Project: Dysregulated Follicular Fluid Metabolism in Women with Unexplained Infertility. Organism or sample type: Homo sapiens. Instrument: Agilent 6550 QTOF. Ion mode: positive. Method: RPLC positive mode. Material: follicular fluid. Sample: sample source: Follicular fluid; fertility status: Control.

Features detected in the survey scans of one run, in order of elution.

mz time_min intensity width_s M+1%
229.1403 3.07 1.1e3 25 -
240.1788 3.07 7.7e2 17 -
239.1372 3.07 6.8e2 16 -
223.1326 3.07 4.9e2 25 -
180.0675 3.07 3.7e2 16 -
325.2914 3.07 3.3e2 18 -
142.0642 3.15 1.1e4 18 -
176.1270 3.15 9.6e3 25 15
230.0813 3.15 3.8e3 18 21
186.1118 3.15 2.9e3 25 -
132.0789 3.15 2.8e3 21 -
144.0439 3.15 2.0e3 14 -
126.0214 3.15 1.8e3 21 -
141.0560 3.15 1.3e3 16 -
140.0494 3.15 1.2e3 16 -
252.0622 3.15 1.0e3 18 -
187.0130 3.15 9.5e2 13 -
132.0445 3.15 7.7e2 66 -
271.2362 3.15 7.0e2 14 -
413.2633 3.15 4.2e2 13 -
209.1520 3.15 3.8e2 13 -
160.0748 3.19 6.5e3 18 13
186.1476 3.19 2.0e3 23 17
269.1244 3.19 1.9e3 18 -
201.1366 3.19 1.5e3 16 -
162.0532 3.19 6.1e2 40 -
190.1426 3.24 1.0e3 33 -
315.0124 3.24 7.8e2 138 -
102.0534 3.24 6.2e2 40 -
137.1314 3.24 4.7e2 23 -
100.1115 3.24 4.4e2 23 -
112.9750 3.24 3.6e2 33 -
345.2724 3.31 8.8e2 10 -
286.1203 3.31 8.0e2 62 -
192.0308 3.31 4.7e2 26 -
439.3265 3.35 9.4e3 13 23
246.1858 3.35 2.4e3 43 -
184.1682 3.35 2.4e3 27 -
189.9703 3.35 5.4e2 80 -
370.3511 3.35 4.5e2 26 -
191.9394 3.35 4.2e2 43 -
168.0495 3.35 3.3e2 20 -
122.9565 3.36 7.9e2 78 -
134.0695 3.36 6.9e2 44 -
137.0611 3.36 6.0e2 17 -
187.0630 3.36 5.5e2 37 -
424.6758 3.36 5.0e2 72 -
174.1479 3.36 3.8e2 15 -
116.1065 3.45 3.1e3 31 -
262.1632 3.45 1.8e3 23 -
192.1582 3.48 2.1e3 24 -
245.1878 3.48 8.3e2 45 -
202.0883 3.48 7.0e2 22 -
202.9995 3.48 4.7e2 47 -
142.0851 3.52 2.9e3 62 -
257.0416 3.64 6.4e2 137 -
255.1059 3.64 4.4e2 16 -
112.0752 3.69 8.8e3 27 -
241.1159 3.69 1.8e3 79 -
174.1112 3.69 1.1e3 57 -
145.0481 3.69 9.9e2 50 -
275.1087 3.69 9.7e2 27 -
165.0644 3.69 6.8e2 39 -
325.1212 3.69 5.9e2 17 -
190.9302 3.69 4.7e2 72 -
452.8773 3.69 3.8e2 47 -
201.1086 3.75 1.1e4 27 -
130.0490 3.75 4.5e3 48 -
316.1740 3.75 4.1e3 25 24
159.1161 3.75 4.1e3 46 -
127.1222 3.75 3.6e3 21 -
158.1162 3.75 3.2e3 25 -
319.1632 3.75 2.6e3 39 23
110.0695 3.75 1.7e3 55 -
193.0103 3.75 1.0e3 82 -
137.0691 3.75 7.3e2 21 -
164.9237 3.75 5.6e2 29 -
209.1513 3.75 5.4e2 21 -
199.0537 3.75 5.4e2 17 -
289.2119 3.75 5.0e2 17 -
257.0604 3.75 4.1e2 54 -
305.1115 3.75 4.0e2 17 -
192.0280 3.75 3.9e2 41 -
195.0871 3.80 1.4e4 50 -
162.1116 3.80 9.5e3 66 -
117.0680 3.80 5.4e3 34 -
114.0657 3.80 5.1e3 69 -
166.0848 3.80 3.5e3 37 -
232.1535 3.80 1.7e3 17 -
166.0709 3.80 1.3e3 66 -
172.0735 3.80 1.1e3 61 -
205.0950 3.80 1.1e3 37 -
225.1191 3.80 1.1e3 17 -
229.1154 3.80 7.6e2 17 -
150.0749 3.80 7.3e2 26 -
239.0508 3.80 6.2e2 73 -
136.0436 3.80 6.2e2 61 -
133.9278 3.80 5.9e2 85 -
325.2894 3.80 5.7e2 48 -
273.0956 3.80 5.7e2 37 -
